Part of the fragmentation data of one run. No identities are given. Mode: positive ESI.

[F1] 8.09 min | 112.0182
112.0181  328
101.0118  27
98.0076  577
97.0098  29
95.0246  33
89.0023  999
88.0046  37
79.9972  41
70.0657  43
59.9309  21

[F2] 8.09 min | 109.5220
98.0139  125
96.0097  111
93.0451  38
90.9481  37
87.0044  999
86.0070  34
77.9993  122
72.9377  50
69.0453  92
67.0549  23

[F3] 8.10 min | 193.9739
135.0440  999
107.0493  167
58.0658  273

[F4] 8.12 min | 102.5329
88.0236  208
79.0183  396
74.0969  22
70.0131  129
56.9655  999

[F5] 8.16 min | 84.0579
84.0559  999
56.0502  499

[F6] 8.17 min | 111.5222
98.0076  246
97.0099  477
89.0022  487
88.0046  999
70.0658  52
69.0705  26
69.0455  29
68.9764  22

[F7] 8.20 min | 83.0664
80.2631  220
69.8735  660
69.8695  999
62.7001  188
56.0501  925

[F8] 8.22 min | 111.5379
100.0137  34
98.0077  360
97.0098  589
89.0024  577
88.0046  999
77.0134  33
70.0657  55
57.9355  29

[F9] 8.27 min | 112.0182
112.0181  381
107.0130  21
101.0106  34
100.0128  32
98.0076  683
97.0099  42
89.0023  999
88.0049  33
84.0816  21
70.0658  29
59.9310  28

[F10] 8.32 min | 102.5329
88.0236  214
79.0184  321
70.0130  87
60.0451  30
56.9655  999

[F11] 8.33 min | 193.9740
176.0705  54
135.0441  999
107.0494  188
58.0658  252

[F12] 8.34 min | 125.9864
125.9865  87
120.9814  30
102.9706  173
85.0767  48
84.9601  999
84.0560  24
84.0449  31
59.0612  21
53.0254  20

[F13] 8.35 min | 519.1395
415.0367  183
367.9917  58
359.0281  67
344.9754  249
322.0771  26
299.0612  999
283.0293  238
281.0503  195
266.9987  133
239.0949  62
227.0219  28
225.0423  145
223.0639  33
190.0721  37
167.0553  437
149.0445  254
114.0736  141
91.0578  559
73.0473  340

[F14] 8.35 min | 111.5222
100.0131  32
98.0075  327
97.0098  500
89.0024  396
88.0047  999
79.9969  23
78.9994  33
70.0657  65
57.9354  26

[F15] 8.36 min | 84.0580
84.0560  999
56.0503  481

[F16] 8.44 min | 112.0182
112.0181  268
107.0128  20
101.0114  62
100.0116  72
98.0076  591
97.0096  23
89.0023  999
88.0047  73
79.9970  70

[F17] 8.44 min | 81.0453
81.0451  999
79.0548  250
54.0345  724

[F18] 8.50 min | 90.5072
72.0813  999
70.0660  82
62.0294  52

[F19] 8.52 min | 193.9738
176.0705  24
135.0440  999
125.9639  21
107.0494  158
58.0658  257

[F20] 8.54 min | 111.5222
107.0130  20
100.0138  62
98.0076  286
97.0099  592
89.0024  471
88.0047  999
78.9994  25
70.0658  122
70.0407  41
57.9356  50

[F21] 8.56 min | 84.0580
84.0560  999
57.0536  108
56.0503  378

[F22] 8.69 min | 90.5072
72.0814  999
60.2978  54
59.1465  59
52.3161  71

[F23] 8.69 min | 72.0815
72.0814  999
70.2804  14
57.0581  99
55.0549  292
55.0186  19
54.8287  15
54.0260  15

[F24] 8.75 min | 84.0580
84.0561  999
70.0525  30
57.0536  163
56.0502  420

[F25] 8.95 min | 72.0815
72.0814  999
65.8965  13
65.7092  13
65.7056  14
58.4033  15
58.0225  15
57.0581  132
56.5910  14
56.0502  14
55.0550  464
55.0187  16

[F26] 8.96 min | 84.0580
84.0561  999
57.0536  322
56.0503  427

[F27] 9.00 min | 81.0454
81.0453  603
79.0548  56
54.0346  999

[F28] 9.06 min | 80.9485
80.9485  68
79.0548  81
64.9305  31
54.0346  999
51.9276  32

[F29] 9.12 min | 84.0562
84.0560  999
57.0536  811
56.0502  701

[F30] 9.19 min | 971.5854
971.5825  979
938.5859  999
927.5927  20
923.5691  87
915.5245  50
897.5097  52
895.5302  64
881.5162  20
766.4236  52
734.4334  131
733.4276  116
703.4188  89
694.3656  99
677.3943  167
663.3490  46
635.3512  51
631.3979  56
589.3478  44
473.2502  70
459.2348  91
443.2402  54
429.2261  22
427.2457  57
413.2299  77
371.2194  62
369.2029  345
357.2038  23
333.1676  22
327.1575  21
301.1769  154
219.1739  398
203.1426  79
163.1118  23

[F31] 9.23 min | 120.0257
102.0915  999
93.0451  474
79.0293  270
71.0033  702

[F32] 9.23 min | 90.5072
87.9421  59
73.0340  64
72.0813  999
65.0392  79

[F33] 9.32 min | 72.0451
72.0450  510
57.0580  318
56.0502  83
55.0550  999
55.0185  52
54.0345  23
53.0394  29
50.0481  22

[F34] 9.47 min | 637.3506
637.3488  261
619.2834  37
577.4550  23
563.2281  52
471.2374  103
415.1747  330
163.1117  228
159.0804  47
149.0595  54
147.0800  45
121.0646  45
107.0494  999
83.0497  168

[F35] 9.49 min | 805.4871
731.4158  27
675.3485  31
619.2881  51
581.2388  24
563.2273  87
527.3003  211
471.2373  237
415.1746  380
267.1227  23
219.1743  56
205.1221  44
163.1116  999
159.0804  59
149.0596  210
147.0803  180
121.0649  36
107.0494  719
83.0496  226
57.0706  21

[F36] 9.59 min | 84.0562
84.0562  525
57.0535  999
56.0502  533

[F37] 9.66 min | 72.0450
72.0449  642
69.4491  104
69.4448  63
57.0580  352
56.0502  56
55.0549  999
55.0186  102
54.0345  63
53.0392  20

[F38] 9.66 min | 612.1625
373.0803  21
371.1000  55
355.0693  585
322.0768  67
299.0611  999
297.0822  251
285.0092  234
283.0301  221
281.0494  147
268.9781  91
266.9984  158
227.0219  202
225.0426  977
223.0634  408
167.0555  27
114.0734  120
91.0578  462
73.0473  220

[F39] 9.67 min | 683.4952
683.4951  848
519.3652  999
459.2473  22
430.2932  26
407.2384  202
391.2820  79
364.2113  28
335.2184  146
326.1614  25
308.1482  358
290.1380  23
280.1528  27
262.1427  24
244.1315  30
234.1483  35
216.1375  46
202.1206  22
174.1292  26
161.0594  30
105.0556  26
59.0499  38

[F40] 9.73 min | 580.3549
537.3123  999
467.2342  85
397.1565  282
349.1830  40
327.0769  698
296.3324  83
294.3374  36
282.1323  71
264.1227  129
233.0359  50
192.1376  41
163.1115  47
114.9153  32
71.0862  235

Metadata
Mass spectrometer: Q Exactive Plus
Sample: material: backyard soil; setting: city: Binger; method: C18 reverse phase, positive mode, Q Exactive Plus; extract: methanol/dichloromethane/ethyl acetate/acetonitrile 1:1:1:1; state: OK
Study: Universtiy of Oklahoma USA soils 2019
